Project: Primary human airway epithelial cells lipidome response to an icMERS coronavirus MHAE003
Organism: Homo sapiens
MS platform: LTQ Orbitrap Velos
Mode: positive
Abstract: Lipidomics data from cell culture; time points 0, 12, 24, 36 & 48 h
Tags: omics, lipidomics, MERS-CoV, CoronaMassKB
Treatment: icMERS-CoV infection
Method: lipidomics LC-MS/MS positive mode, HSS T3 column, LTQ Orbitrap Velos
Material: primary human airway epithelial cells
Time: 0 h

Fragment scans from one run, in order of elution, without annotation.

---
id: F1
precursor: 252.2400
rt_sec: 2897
mz: [98.1078, 113.1457, 140.1784, 140.8809, 153.9523, 155.1792, 192.1687]
int: [5, 14, 100, 12, 34, 34, 6]

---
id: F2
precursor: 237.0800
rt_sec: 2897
mz: [116.9680, 134.9784, 195.0358, 237.0830]
int: [95, 10, 100, 6]

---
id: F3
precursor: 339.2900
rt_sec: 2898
mz: [81.1156, 97.1081, 109.1254, 125.1396, 135.1019, 149.1144, 153.1432, 163.1873, 191.2362, 195.2026, 241.2174, 247.2996, 265.3070, 321.3800]
int: [6, 11, 13, 4, 18, 14, 4, 10, 7, 6, 5, 38, 100, 47]

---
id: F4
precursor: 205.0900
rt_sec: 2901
mz: [56.9142, 122.0176, 135.1726, 135.8210, 149.0682, 149.9190, 163.1819, 164.1189]
int: [5, 4, 22, 19, 100, 16, 40, 9]

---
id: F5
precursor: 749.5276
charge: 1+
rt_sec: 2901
mz: [184.1694, 185.1756, 339.3604, 390.4774, 391.4426, 557.7577, 563.9021, 564.8542, 577.8533, 584.1663, 608.7919, 651.8087, 675.7172, 686.9575, 689.8129, 690.7823, 691.9877, 699.2371, 704.9972, 705.9590, 706.8204, 709.3541, 713.7904, 714.9602, 729.5210, 731.7614, 732.8472, 740.9191]
int: [44, 8, 16, 72, 71, 7, 6, 72, 8, 6, 34, 18, 5, 5, 11, 14, 11, 6, 7, 15, 7, 8, 5, 11, 5, 100, 20, 8]

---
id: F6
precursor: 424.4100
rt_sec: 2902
mz: [125.1596, 138.0151, 184.0401, 252.8315, 301.3296, 360.7002, 368.4197, 369.3951, 380.8365, 391.7275, 394.7768, 409.3798, 415.8001]
int: [25, 13, 27, 14, 11, 15, 100, 30, 30, 13, 13, 16, 14]

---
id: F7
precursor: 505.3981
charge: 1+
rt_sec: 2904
mz: [196.2158, 269.8333, 413.9457, 416.5130, 429.4962, 441.1150, 447.7768, 459.7595, 461.6560, 469.7755, 475.7024, 486.5484, 487.7211, 488.9778, 497.5325, 498.2221]
int: [5, 8, 5, 4, 5, 6, 18, 10, 6, 7, 8, 7, 100, 10, 17, 5]

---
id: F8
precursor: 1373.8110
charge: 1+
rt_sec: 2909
mz: [539.9768, 554.5544, 567.8183, 638.7938, 640.8759, 690.8894, 699.5431, 708.9224, 804.9135, 807.8762, 814.8234, 821.7406, 853.8424, 931.9828, 968.4994, 1025.2253, 1035.6350, 1078.9402, 1098.9492, 1227.6196, 1243.5876, 1248.4119, 1259.1853, 1297.0989, 1315.0789, 1338.2498, 1341.9326, 1351.8656]
int: [37, 23, 22, 44, 26, 40, 33, 45, 26, 52, 22, 28, 34, 25, 30, 32, 100, 25, 49, 72, 25, 31, 52, 35, 27, 30, 27, 25]

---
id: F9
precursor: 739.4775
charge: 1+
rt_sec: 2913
mz: [184.0731, 185.0766, 186.0767, 488.3878]
int: [100, 16, 6, 5]

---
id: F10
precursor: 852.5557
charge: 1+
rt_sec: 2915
mz: [184.0809, 309.7474, 455.4366, 463.4011, 489.4826, 583.7985, 601.9429, 625.7811, 634.6774, 667.7303, 710.8416, 712.7089, 737.9673, 750.7783, 762.3627, 765.6365, 766.7239, 767.7444, 789.8835, 793.8456, 794.7855, 816.7504, 820.8550, 823.2334, 834.1724, 834.8051, 835.6865, 844.2745]
int: [44, 11, 9, 8, 16, 13, 11, 17, 14, 16, 11, 8, 10, 9, 10, 37, 9, 7, 9, 42, 37, 10, 28, 8, 9, 100, 34, 13]

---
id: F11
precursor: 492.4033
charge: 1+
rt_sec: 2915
mz: [446.8076, 447.5074]
int: [7, 100]

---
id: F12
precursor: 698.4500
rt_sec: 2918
mz: [362.3873, 388.4380, 638.6562, 639.7523, 668.1342, 680.9606, 681.6613]
int: [15, 5, 17, 10, 4, 20, 100]

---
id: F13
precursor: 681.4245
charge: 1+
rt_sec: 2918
mz: [184.0732, 185.0766, 186.0776, 187.0813, 457.1772, 479.2341, 481.2131, 495.2671, 513.2396, 535.2963, 537.2756, 569.3022, 591.3590, 593.3388, 625.3644, 647.4208]
int: [55, 24, 21, 4, 9, 5, 11, 10, 100, 21, 28, 78, 24, 16, 23, 17]

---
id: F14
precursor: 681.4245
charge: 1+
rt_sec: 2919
mz: [184.1143, 569.4870, 625.5383, 626.1628, 647.6146]
int: [4, 14, 100, 5, 12]

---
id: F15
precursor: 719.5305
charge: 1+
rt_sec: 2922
mz: [184.1323, 185.1322, 380.4452, 408.4594, 409.4041, 533.7959, 534.7979, 549.7737, 550.8209, 557.6211, 577.8159, 578.7598, 594.7423, 604.8826, 607.6173, 621.7964, 637.9329, 656.8396, 659.6885, 660.7664, 661.7646, 663.9231, 672.9077, 675.8834, 687.6375, 700.8765, 701.8033, 702.8335]
int: [100, 25, 10, 34, 20, 6, 10, 33, 8, 5, 11, 28, 7, 8, 5, 7, 5, 6, 32, 19, 25, 13, 6, 6, 17, 27, 69, 14]

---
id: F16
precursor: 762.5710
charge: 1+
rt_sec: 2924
mz: [184.0730, 185.0762, 186.0777, 577.5129]
int: [100, 15, 6, 14]

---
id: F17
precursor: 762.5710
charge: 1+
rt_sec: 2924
mz: [184.1789, 575.7417, 576.7705, 577.7040, 621.7068, 704.7423, 744.7396]
int: [14, 10, 17, 100, 17, 43, 5]

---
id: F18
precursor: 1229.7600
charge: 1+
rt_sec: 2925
mz: [378.3820, 439.0464, 492.1313, 521.6493, 533.5366, 598.4355, 602.8727, 614.2052, 697.8735, 702.4576, 857.8699, 861.0166, 887.7640, 895.9368, 900.7911, 912.8678, 938.7518, 1008.0237, 1027.0504, 1048.7043, 1058.7510, 1079.9747, 1092.9573, 1117.4706, 1155.7920, 1192.3182, 1213.2462, 1226.4130]
int: [39, 46, 43, 46, 86, 50, 63, 45, 39, 36, 45, 100, 46, 56, 57, 76, 45, 96, 66, 46, 41, 52, 58, 80, 47, 35, 78, 53]

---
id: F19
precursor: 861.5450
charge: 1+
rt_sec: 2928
mz: [555.6357, 601.7043, 676.9209, 760.9352, 843.8240, 844.8132]
int: [8, 100, 9, 5, 29, 7]

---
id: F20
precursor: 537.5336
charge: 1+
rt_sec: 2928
mz: [149.0448, 150.0439, 167.0554, 223.0629, 239.0957, 277.7203, 281.0511, 282.0512, 299.0615, 300.0623, 322.9140, 342.0209, 344.9762, 345.9762, 360.0275, 374.0230, 399.1010, 405.5004, 415.0346, 416.0370, 419.8544, 425.1505, 449.0080, 449.8986, 470.1429, 478.8656, 481.2094, 529.0853]
int: [64, 10, 18, 9, 11, 8, 38, 46, 74, 100, 16, 9, 11, 26, 14, 7, 8, 7, 20, 47, 25, 13, 8, 9, 8, 25, 8, 8]

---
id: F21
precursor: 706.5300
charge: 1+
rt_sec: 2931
mz: [184.1390, 185.0996, 186.0607, 549.6565]
int: [100, 21, 5, 11]

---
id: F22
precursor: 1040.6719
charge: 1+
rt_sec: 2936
mz: [536.6932, 554.8591, 860.8477, 878.9738, 1022.9070, 1024.0908]
int: [25, 5, 13, 10, 100, 5]

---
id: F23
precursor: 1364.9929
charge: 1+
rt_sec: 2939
mz: [311.0739, 477.8756, 479.5695, 507.0457, 628.7662, 643.9098, 753.6252, 769.8331, 789.0040, 791.8921, 982.0581, 999.7804, 1026.8101, 1028.2288, 1056.1425, 1093.7247, 1102.8862, 1166.6626, 1196.6869, 1222.3607, 1226.3624, 1248.6123, 1267.1654, 1307.0134, 1331.7842, 1333.5173, 1338.1661, 1347.5005]
int: [31, 24, 36, 27, 47, 25, 24, 32, 47, 25, 45, 48, 44, 29, 30, 36, 28, 23, 26, 28, 50, 22, 100, 24, 23, 26, 23, 42]

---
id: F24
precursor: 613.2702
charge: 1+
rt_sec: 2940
mz: [340.1399, 595.6508, 596.4283]
int: [20, 30, 100]

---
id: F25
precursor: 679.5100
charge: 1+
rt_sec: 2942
mz: [184.1162, 185.0868, 186.1037, 550.6869, 623.6436, 661.6031, 662.6351]
int: [100, 25, 7, 11, 4, 9, 7]

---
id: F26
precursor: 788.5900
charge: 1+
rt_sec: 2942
mz: [184.1069, 601.7355, 602.7867, 603.7361, 730.8033, 770.8035]
int: [28, 12, 18, 100, 9, 5]

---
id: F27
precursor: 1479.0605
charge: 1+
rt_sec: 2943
mz: [704.8245, 741.9505, 748.8801, 801.0607, 1024.1821, 1036.5792, 1137.8420, 1149.3165, 1178.0424, 1179.4780, 1222.0105, 1237.7301, 1280.3331, 1336.9165, 1340.1234, 1358.0790, 1368.1641, 1418.6758, 1420.4287, 1441.1768, 1443.5349, 1447.0598, 1456.5588, 1458.5071, 1462.3479, 1464.9344, 1465.9663, 1474.2533]
int: [24, 9, 14, 12, 9, 8, 8, 9, 14, 10, 12, 15, 8, 18, 17, 11, 14, 15, 18, 18, 25, 9, 9, 8, 25, 12, 8, 100]

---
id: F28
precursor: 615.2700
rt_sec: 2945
mz: [342.2430, 596.0502, 597.1821, 598.3708]
int: [11, 5, 22, 100]

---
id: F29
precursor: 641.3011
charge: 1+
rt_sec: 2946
mz: [313.2604, 395.6655, 419.4817, 516.7955, 524.8372, 541.5792, 542.5397, 543.6480, 565.7510, 578.8258, 580.8358, 583.5961, 584.5237, 585.5827, 595.2448, 595.9263, 596.5551, 597.5045, 603.5325, 605.6598, 622.7948, 623.7056, 624.6275]
int: [4, 4, 4, 17, 6, 4, 4, 5, 4, 6, 5, 9, 6, 100, 5, 9, 41, 8, 5, 11, 28, 71, 22]

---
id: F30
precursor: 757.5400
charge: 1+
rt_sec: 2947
mz: [155.0103, 184.0731, 185.0769, 186.0773, 339.2896]
int: [12, 100, 22, 11, 20]

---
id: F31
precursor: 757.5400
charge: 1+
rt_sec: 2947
mz: [184.0962, 185.0683, 265.3173, 281.2006, 339.3329, 340.3641, 418.4792, 419.4491, 503.1667, 600.7417, 616.8011, 683.7301, 699.7549, 712.7234, 739.7196]
int: [24, 7, 5, 4, 100, 5, 4, 15, 6, 4, 6, 10, 7, 7, 84]

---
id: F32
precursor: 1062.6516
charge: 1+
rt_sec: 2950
mz: [900.9209, 901.8906]
int: [100, 43]

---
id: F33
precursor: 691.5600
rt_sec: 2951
mz: [184.0730, 185.0766, 186.0773]
int: [100, 28, 12]

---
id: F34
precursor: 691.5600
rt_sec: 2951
mz: [184.2048, 185.1590, 186.1433, 672.8224, 673.8035]
int: [100, 29, 11, 6, 15]

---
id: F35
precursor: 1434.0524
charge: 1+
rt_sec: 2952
mz: [704.7405, 718.7834, 730.7558, 744.7952, 887.9154, 913.9923, 1375.4034]
int: [87, 14, 100, 14, 6, 5, 6]

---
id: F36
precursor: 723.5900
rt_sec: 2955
mz: [184.0732, 185.0768, 186.0777, 540.4761, 664.4658]
int: [100, 26, 11, 6, 4]

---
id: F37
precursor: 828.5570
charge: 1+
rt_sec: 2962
mz: [184.1353, 472.3131, 476.4575, 559.7415, 574.5306, 575.7914, 601.7565, 628.8795, 643.7611, 687.7565, 699.7643, 731.1355, 743.8749, 747.9832, 752.7614, 754.7201, 768.7283, 769.8757, 770.8605, 794.8645, 807.8955, 810.8469, 811.9102]
int: [19, 6, 23, 4, 6, 7, 11, 5, 10, 7, 6, 4, 22, 4, 5, 4, 46, 5, 13, 16, 5, 100, 6]

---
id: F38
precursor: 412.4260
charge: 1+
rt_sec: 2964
mz: [111.1139, 135.8706, 156.8045, 160.1656, 185.1835, 192.2336, 196.8787, 209.2646, 215.1889, 298.8366, 301.2765, 310.7601, 343.3330, 350.4348, 366.8862, 380.4136, 382.8501, 396.6543]
int: [20, 25, 31, 11, 11, 17, 15, 22, 15, 23, 100, 14, 35, 17, 55, 27, 11, 28]

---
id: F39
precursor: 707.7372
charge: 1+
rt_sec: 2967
mz: [184.0960, 185.0597, 186.1578, 523.6909, 551.7598, 567.7697, 575.8234, 597.6782, 645.8698, 652.6218, 653.4993, 663.7051, 690.7219, 691.7704]
int: [60, 10, 6, 4, 11, 7, 5, 100, 5, 15, 4, 25, 51, 12]

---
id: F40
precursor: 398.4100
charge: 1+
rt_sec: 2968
mz: [94.8583, 106.9140, 109.9550, 122.8323, 130.9063, 155.1294, 180.8885, 186.8788, 228.1423, 324.8070, 354.3732, 368.3868, 370.4048, 372.9512, 380.3892]
int: [6, 7, 6, 5, 4, 5, 6, 5, 6, 5, 12, 9, 100, 6, 62]

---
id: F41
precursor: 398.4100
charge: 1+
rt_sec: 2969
mz: [109.1349, 111.1518, 143.8293, 157.8497, 199.1499, 217.2595, 227.2788, 271.3304, 299.3444, 303.2683, 309.0891, 323.3955, 325.1559, 326.3146, 328.3829, 335.3764, 338.3792, 351.7435, 356.3228, 357.2627, 362.8516, 368.6696, 371.4197]
int: [8, 5, 5, 6, 15, 5, 6, 5, 100, 7, 5, 6, 11, 6, 18, 9, 11, 6, 10, 4, 6, 24, 45]

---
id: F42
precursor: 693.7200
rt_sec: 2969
mz: [146.9817, 184.0731, 185.0767, 354.3727, 569.4537]
int: [6, 100, 16, 13, 6]

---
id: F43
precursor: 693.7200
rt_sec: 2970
mz: [184.1964, 185.1582, 341.3337, 355.1566, 356.3960, 547.6058, 552.8399, 569.6876, 570.7039, 578.8900, 635.2634, 637.6932, 675.8703, 676.7554]
int: [64, 14, 15, 100, 4, 5, 4, 82, 13, 4, 4, 13, 9, 10]

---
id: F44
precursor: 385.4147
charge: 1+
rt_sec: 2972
mz: [97.0648, 106.9082, 212.2375, 335.0694, 340.3559, 367.3418, 367.4105]
int: [78, 41, 89, 35, 100, 53, 67]

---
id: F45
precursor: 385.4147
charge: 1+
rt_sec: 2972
mz: [97.1178, 104.1237, 111.1417, 133.1786, 156.1154, 164.9330, 166.0895, 175.2260, 188.1084, 203.0172, 207.2631, 212.2598, 216.1310, 231.2616, 245.3004, 257.3085, 310.7280, 325.3518, 329.2138, 335.7339, 345.3190, 347.2144, 350.9556, 354.3955, 368.4373]
int: [31, 16, 32, 26, 19, 17, 17, 25, 16, 26, 46, 100, 16, 17, 16, 32, 31, 33, 41, 22, 16, 18, 36, 19, 73]

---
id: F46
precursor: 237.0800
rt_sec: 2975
mz: [116.9681, 134.9786, 195.0360, 237.0834]
int: [95, 11, 100, 5]

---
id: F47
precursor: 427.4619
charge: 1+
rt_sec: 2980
mz: [111.1207, 129.0229, 185.1944, 203.2579, 269.2987, 287.3487, 297.2379, 315.3419, 409.4904, 410.4762]
int: [6, 8, 53, 18, 64, 15, 20, 100, 31, 17]

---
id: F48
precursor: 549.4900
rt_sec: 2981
mz: [210.2423, 314.2659, 493.4693, 513.7218, 514.6943, 530.8710, 531.7005, 532.5767]
int: [9, 6, 7, 14, 4, 5, 100, 9]

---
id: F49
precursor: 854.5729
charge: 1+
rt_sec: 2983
mz: [184.1385, 251.1885, 290.3347, 475.5609, 520.6280, 571.7261, 617.9811, 618.6852, 627.7015, 639.8042, 652.8861, 666.7701, 669.8652, 671.7836, 707.8978, 736.7454, 740.0160, 749.3171, 750.8645, 755.6742, 767.7051, 794.6873, 796.7871, 807.2128, 818.8942, 836.8330, 837.8579, 847.0087]
int: [14, 8, 13, 7, 14, 7, 7, 8, 12, 11, 7, 7, 19, 12, 9, 10, 21, 8, 7, 15, 20, 18, 20, 9, 7, 100, 65, 8]

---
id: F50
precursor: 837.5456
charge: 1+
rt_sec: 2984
mz: [499.4477, 555.5157, 559.3248, 577.8054, 651.7814, 652.8497, 696.8127, 728.9598, 752.7134, 763.5720, 773.6410, 778.1310, 779.0038, 779.8046, 802.6791, 805.9056, 806.8705, 819.6453, 820.4801]
int: [7, 8, 4, 11, 5, 20, 6, 4, 100, 4, 4, 9, 8, 4, 7, 16, 6, 26, 6]

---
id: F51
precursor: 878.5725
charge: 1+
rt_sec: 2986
mz: [184.1107, 290.2704, 299.2315, 360.6788, 533.9399, 575.9541, 609.8800, 623.4785, 679.7327, 733.7950, 737.6130, 766.6323, 773.7794, 782.6431, 787.3499, 798.0338, 802.9623, 815.9553, 818.9254, 819.9716, 820.9811, 822.7799, 825.7207, 832.0629, 846.8860, 860.0405, 861.0758, 862.2156]
int: [17, 28, 18, 20, 19, 18, 19, 15, 20, 24, 28, 22, 14, 21, 15, 18, 25, 16, 36, 22, 56, 14, 16, 16, 38, 19, 100, 77]
